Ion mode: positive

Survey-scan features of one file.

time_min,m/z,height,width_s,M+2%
3.90,765.952,3.4e3,3,-
3.91,834.366,1.6e4,3,-
3.91,781.548,5.0e3,3,-
3.91,903.812,1.1e4,3,-
3.91,834.599,1.1e4,7,-
3.91,723.521,8.6e3,8,-
3.91,775.198,6.5e3,6,-
3.91,985.979,6.4e3,3,-
3.91,638.283,5.9e3,3,-
3.91,904.142,5.2e3,3,-
3.91,732.554,3.9e3,4,-
3.91,637.219,3.4e3,3,-
3.92,723.322,1.6e4,5,-
3.92,678.115,1.2e4,5,-
3.92,678.237,1.0e4,3,-
3.93,723.455,1.3e4,5,-
3.93,723.257,1.6e4,3,-
3.93,782.564,9.7e3,15,-
3.93,638.405,6.0e3,4,-
3.93,834.751,6.0e3,7,-
3.93,678.363,5.9e3,4,-
3.93,725.845,4.7e3,3,-
3.93,773.558,4.5e3,4,-
3.93,239.966,3.4e3,4,-
3.94,786.598,9.4e3,19,-
3.94,775.416,3.1e3,3,-
3.94,760.583,1.9e4,23,-
3.94,678.300,8.2e3,2,-
3.94,759.576,5.7e3,2,-
3.94,787.613,4.3e3,6,-
3.95,774.913,1.8e4,5,-
3.95,784.580,8.2e3,16,-
3.95,748.869,3.9e3,3,-
3.95,904.066,6.1e3,3,-
3.95,781.741,6.0e3,3,-
3.95,781.561,5.4e3,4,-
3.95,638.343,4.0e3,3,-
3.96,903.897,8.2e3,4,-
3.96,288.214,4.8e3,2,-
3.96,834.368,1.2e4,4,-
3.96,890.948,9.5e3,3,-
3.96,946.316,8.2e3,5,-
3.96,885.846,5.5e3,3,-
3.97,841.339,1.5e4,4,-
3.97,688.551,1.5e4,2,-
3.97,890.769,1.4e4,3,-
3.97,688.687,1.0e4,2,-
3.97,688.827,4.6e3,2,-
3.97,677.122,3.6e3,2,-
3.97,797.058,1.7e4,3,-
3.97,757.305,1.6e4,5,-
3.97,841.225,1.4e4,2,-
3.97,723.380,1.1e4,3,-
3.97,948.898,4.3e3,3,-
3.98,780.558,5.3e3,2,-
3.98,775.127,6.4e3,2,-
3.98,883.538,5.6e3,4,-
3.99,759.569,6.3e3,4,-
4.00,808.581,5.2e3,14,-
4.00,714.368,4.0e3,3,-
4.01,780.547,5.8e3,3,-
4.01,551.144,4.4e3,2,-
4.01,550.941,3.4e3,2,-
4.02,694.185,5.7e3,2,-
4.02,560.148,4.8e3,2,-
4.02,724.530,4.4e3,6,-
4.02,783.561,3.4e3,4,-
4.03,756.546,1.1e4,4,-
4.03,568.952,6.7e3,2,-
4.03,568.552,6.4e3,2,-
4.03,705.190,6.2e3,2,-
4.03,559.946,5.8e3,2,-
4.03,567.961,5.6e3,2,-
4.03,558.956,5.2e3,2,-
4.03,695.424,3.7e3,2,-
4.03,568.756,8.2e3,2,-
4.03,567.763,6.7e3,2,-
4.03,834.444,6.3e3,2,-
4.03,567.561,5.3e3,2,-
4.03,706.182,4.8e3,2,-
4.03,704.941,3.6e3,1,-
4.03,847.100,3.3e3,3,-
4.04,577.556,1.2e4,2,-
4.04,723.192,9.4e3,3,-
4.04,576.567,9.1e3,2,-
4.04,576.768,8.1e3,2,-
4.04,577.759,7.9e3,2,-
4.04,577.358,7.2e3,2,-
4.04,716.199,6.6e3,2,-
4.04,576.367,6.5e3,2,-
4.04,717.436,6.0e3,2,-
4.04,784.578,5.2e3,2,-
4.04,578.349,5.0e3,2,-
4.04,717.185,5.0e3,2,-
4.04,578.754,4.7e3,2,-
4.04,576.967,3.8e3,1,-
4.04,963.254,2.9e3,2,-
4.04,949.254,2.8e3,2,-
4.04,728.444,9.3e3,2,-
4.04,585.575,7.9e3,2,-
4.04,836.127,7.3e3,2,-
4.04,841.282,7.1e3,3,-
4.04,587.154,6.1e3,2,-
4.04,948.915,4.5e3,2,-
4.04,577.958,3.8e3,2,-
4.05,586.361,1.3e4,2,22
4.05,585.371,1.1e4,2,-
4.05,586.566,9.9e3,2,-
4.05,586.162,9.3e3,2,-
4.05,727.206,7.3e3,2,-
4.05,585.171,6.9e3,2,-
4.05,728.197,6.8e3,2,-
4.05,963.601,4.1e3,3,-
4.05,595.169,1.5e4,2,-
4.05,594.178,1.3e4,2,-
4.05,595.369,1.2e4,2,-
4.05,594.967,1.1e4,2,-
4.05,596.163,9.7e3,2,-
4.05,594.377,9.6e3,2,-
4.05,738.214,8.3e3,2,-
4.05,593.977,7.9e3,2,-
4.05,727.456,7.5e3,2,-
4.05,739.455,7.2e3,2,-
4.05,595.961,7.1e3,2,-
4.05,596.362,6.6e3,2,-
4.05,595.570,5.9e3,2,-
4.05,739.200,5.4e3,2,-
4.05,737.958,4.9e3,3,-
4.05,992.768,4.3e3,1,-
4.05,591.763,4.2e3,2,-
4.05,590.772,3.9e3,1,-
4.06,602.985,1.5e4,2,-
4.06,604.176,1.4e4,2,-
4.06,603.771,1.2e4,2,-
4.06,602.782,9.2e3,2,-
4.06,604.375,7.1e3,2,-
4.06,748.966,6.6e3,2,-
4.06,603.383,6.4e3,2,-
4.06,992.947,5.2e3,2,-
4.06,594.578,4.6e3,2,-
4.06,599.777,3.6e3,1,-
4.06,780.556,3.3e3,1,-
4.06,512.197,1.9e4,13,-
4.06,603.976,1.8e4,2,-
4.06,603.185,1.2e4,2,-
4.06,604.967,1.1e4,2,-
4.06,749.216,8.0e3,3,-
4.06,605.169,7.1e3,2,-
4.06,992.592,6.0e3,3,-
4.06,751.704,4.9e3,2,-
4.06,599.577,4.2e3,1,-
4.06,605.370,3.7e3,2,-
4.07,611.787,2.0e4,2,-
4.07,612.778,1.9e4,2,-
4.07,612.980,1.7e4,2,-
4.07,611.989,1.5e4,2,-
4.07,612.579,1.4e4,2,-
4.07,611.588,1.1e4,2,-
4.07,761.465,8.9e3,1,-
4.07,612.189,7.9e3,1,-
4.07,613.181,7.7e3,2,-
4.07,613.569,7.6e3,2,-
4.07,462.268,6.7e3,2,-
4.07,621.215,6.2e3,3,-
4.07,554.246,6.2e3,2,-
4.07,608.582,3.6e3,1,-
4.07,621.785,1.8e4,2,-
4.07,620.796,1.4e4,2,-
4.07,622.578,1.2e4,2,-
4.07,613.772,1.1e4,2,-
4.07,622.778,9.3e3,2,-
4.07,621.983,9.1e3,2,-
4.07,620.997,8.6e3,2,-
4.07,613.975,8.5e3,2,-
4.07,760.228,8.3e3,3,-
4.07,521.819,5.7e3,2,-
4.07,618.179,5.0e3,2,-
4.07,521.650,5.0e3,2,-
4.07,623.359,4.0e3,2,-
4.07,520.824,3.9e3,2,-
4.07,518.154,3.6e3,1,-
4.07,579.204,2.7e3,6,-
4.08,629.598,1.8e4,2,-
4.08,621.385,1.4e4,3,-
4.08,620.391,1.1e4,2,-
4.08,772.468,8.9e3,2,-
4.08,772.715,8.4e3,3,-
4.08,783.233,7.1e3,2,-
4.08,761.211,6.0e3,3,-
4.08,631.785,5.9e3,1,-
4.08,617.186,5.2e3,2,-
4.08,772.963,4.0e3,2,-
4.08,522.650,3.6e3,1,-
4.08,629.399,2.0e4,2,-
4.08,630.591,1.7e4,2,-
4.08,630.188,1.6e4,2,-
4.08,629.196,1.3e4,2,-
4.08,630.789,1.1e4,2,-
4.08,631.584,1.1e4,2,-
4.08,631.183,1.0e4,2,-
4.08,783.476,9.5e3,2,-
4.08,529.157,8.2e3,2,-
4.08,528.329,8.0e3,2,-
4.08,528.162,6.2e3,2,-
4.08,535.011,6.1e3,2,-
4.08,634.801,5.9e3,2,-
4.08,525.492,4.1e3,1,-
4.09,638.406,1.9e4,2,-
4.09,639.398,1.9e4,2,-
4.09,638.998,1.4e4,2,-
4.09,640.187,1.3e4,2,-
4.09,794.480,1.3e4,3,-
4.09,638.004,1.3e4,2,-
4.09,640.390,1.2e4,2,-
4.09,543.831,1.1e4,2,-
4.09,782.245,1.0e4,2,-
4.09,793.247,1.0e4,2,-
4.09,638.604,9.9e3,2,-
4.09,639.597,9.2e3,2,-
4.09,536.497,9.2e3,2,-
4.09,535.834,8.5e3,2,-
4.09,794.230,8.3e3,3,-
4.09,540.163,7.6e3,2,-
4.09,536.327,7.2e3,1,-
4.09,534.843,6.4e3,1,-
4.09,792.992,6.2e3,2,-
4.09,536.008,5.9e3,2,-
4.09,640.589,5.4e3,2,-
4.09,537.323,5.1e3,2,-
4.09,532.998,4.9e3,1,-
4.09,806.980,4.4e3,1,-
4.09,648.203,1.9e4,2,-
4.09,647.210,1.7e4,2,-
4.09,647.800,1.5e4,2,-
4.09,543.009,1.4e4,2,-
4.09,805.495,1.2e4,2,-
4.09,648.401,1.1e4,2,-
4.09,648.994,1.1e4,2,-
4.09,804.247,1.1e4,2,-
4.09,646.809,1.1e4,2,-
4.09,647.410,1.0e4,2,-
4.09,649.196,1.0e4,2,-
4.09,804.506,1.0e4,2,-
4.09,805.749,1.0e4,1,-
4.09,535.663,9.8e3,2,-
4.09,543.667,9.3e3,2,-
4.09,542.839,9.0e3,2,-
4.09,639.989,8.6e3,2,-
4.09,648.794,8.3e3,1,-
4.09,544.662,8.1e3,2,-
4.09,542.180,7.8e3,2,-
4.09,542.015,6.1e3,2,-
4.09,817.734,5.9e3,2,-
4.09,885.915,5.6e3,3,-
4.09,890.831,4.8e3,3,-
4.09,539.514,4.8e3,1,-
4.09,624.580,4.3e3,1,-
4.10,657.007,1.8e4,2,-
4.10,656.605,1.5e4,2,-
4.10,550.177,1.3e4,2,-
4.10,657.998,1.1e4,2,-
4.10,549.522,1.1e4,2,-
4.10,549.686,1.1e4,2,-
4.10,656.217,1.0e4,2,-
4.10,815.509,1.0e4,1,-
4.10,657.600,9.0e3,2,-
4.10,815.760,8.5e3,1,-
4.10,816.747,8.1e3,2,-
4.10,546.678,7.8e3,2,-
4.10,551.998,7.7e3,1,-
4.10,547.502,7.4e3,2,-
4.10,658.200,6.4e3,2,-
4.10,658.787,6.1e3,1,-
4.10,657.403,4.1e3,1,-
4.10,656.016,2.0e4,2,-
4.10,665.809,1.9e4,2,-
4.10,550.346,1.7e4,2,-
4.10,558.507,1.5e4,2,-
4.10,557.514,1.4e4,2,-
4.10,551.168,1.2e4,3,-
4.10,666.013,1.1e4,2,-
4.10,655.614,1.1e4,2,-
4.10,816.495,1.0e4,2,-
4.10,556.858,9.7e3,2,-
4.10,827.500,9.2e3,2,-
4.10,556.687,8.6e3,2,-
4.10,552.168,7.4e3,2,-
4.10,826.014,6.2e3,2,-
4.11,557.683,1.9e4,2,-
4.11,674.617,1.9e4,2,-
4.11,673.628,1.8e4,1,-
4.11,664.820,1.8e4,2,-
4.11,665.410,1.5e4,2,-
4.11,673.224,1.4e4,2,-
4.11,666.604,1.4e4,1,-
4.11,674.817,1.2e4,2,-
4.11,826.266,1.1e4,2,-
4.11,665.021,1.1e4,2,-
4.11,673.828,1.1e4,2,-
4.11,565.354,1.1e4,2,-
4.11,562.181,1.0e4,2,-
4.11,666.406,1.0e4,2,-
4.11,837.274,1.0e4,2,-
4.11,558.014,8.6e3,2,-
4.11,827.753,8.1e3,2,-
4.11,554.677,7.8e3,1,-
4.11,554.841,7.7e3,2,-
4.11,554.023,7.2e3,1,-
4.11,255.942,5.6e3,3,-
4.11,828.739,4.2e3,3,-
4.12,565.846,1.6e4,2,-
4.12,674.215,1.5e4,2,-
4.12,564.851,1.5e4,2,-
4.12,682.227,1.4e4,2,-
4.12,564.195,1.4e4,2,-
4.12,675.404,1.3e4,2,-
4.12,675.608,1.1e4,2,-
4.12,566.673,1.0e4,2,-
4.12,683.623,1.0e4,2,-
4.12,564.028,9.9e3,2,-
4.12,569.684,8.9e3,3,-
4.12,838.760,7.9e3,2,-
4.12,561.528,7.6e3,2,-
4.12,568.686,7.6e3,2,-
4.12,559.171,7.4e3,2,-
4.12,562.346,6.3e3,1,-
4.12,675.809,5.5e3,1,-
4.12,837.022,5.3e3,2,-
4.12,566.505,5.2e3,1,-
4.12,658.612,4.6e3,2,-
4.12,571.532,1.8e4,2,-
4.12,682.433,1.8e4,2,-
4.12,571.698,1.7e4,2,-
4.12,572.188,1.7e4,2,-
4.12,578.701,1.3e4,3,-
4.12,683.020,1.2e4,2,-
4.12,684.215,1.2e4,2,-
4.12,573.019,1.2e4,2,-
4.12,682.631,1.0e4,2,-
4.12,848.277,9.3e3,2,-
4.12,690.836,8.9e3,2,-
4.12,849.773,8.8e3,2,-
4.12,682.024,8.4e3,2,-
4.12,849.517,8.1e3,2,-
4.12,571.362,7.5e3,2,-
4.12,684.014,7.3e3,2,-
4.12,568.532,6.3e3,1,-
4.12,723.443,5.8e3,3,-
4.12,564.687,5.7e3,2,-
4.12,582.688,5.6e3,2,-
4.12,560.173,4.6e3,2,-
4.12,650.999,4.5e3,1,-
4.13,580.520,1.9e4,2,-
4.13,692.027,1.9e4,2,-
4.13,691.036,1.7e4,2,-
4.13,691.236,1.7e4,2,-
4.13,692.225,1.7e4,2,-
4.13,584.193,1.2e4,2,-
4.13,580.352,1.2e4,2,-
4.13,691.825,1.2e4,2,-
4.13,693.021,1.1e4,2,-
4.13,576.687,1.1e4,1,-
4.13,586.042,1.1e4,2,-
4.13,580.854,9.7e3,2,-
4.13,692.431,9.2e3,3,-
4.13,859.285,9.0e3,2,-
4.13,576.036,7.5e3,2,-
4.13,848.023,5.8e3,3,-
4.13,296.118,4.5e3,1,-
4.13,701.435,4.4e3,2,-
4.13,587.859,1.8e4,2,-
4.13,579.861,1.8e4,2,-
4.13,588.027,1.7e4,2,-
4.13,700.831,1.7e4,2,-
4.13,586.206,1.6e4,2,-
4.13,699.841,1.5e4,2,-
4.13,701.033,1.5e4,2,-
4.13,580.035,1.4e4,2,-
4.13,700.041,1.4e4,2,-
4.13,578.867,1.3e4,2,-
4.13,701.234,1.1e4,2,-
4.13,692.425,1.1e4,3,-
4.13,587.367,1.1e4,2,-
4.13,700.633,1.1e4,2,-
4.13,700.239,1.1e4,2,-
4.13,588.690,1.1e4,2,-
4.13,870.540,9.4e3,1,-
4.13,709.047,8.0e3,2,-
4.13,699.637,7.7e3,2,-
4.13,583.541,7.5e3,2,-
4.13,871.790,7.3e3,2,-
4.13,581.513,6.7e3,2,-
4.13,859.032,6.4e3,1,-
4.13,575.678,4.6e3,2,-
4.14,593.710,1.7e4,2,-
4.14,709.634,1.7e4,2,-
4.14,586.865,1.6e4,3,-
4.14,708.647,1.5e4,2,-
4.14,709.837,1.5e4,3,-
4.14,595.530,1.0e4,2,-
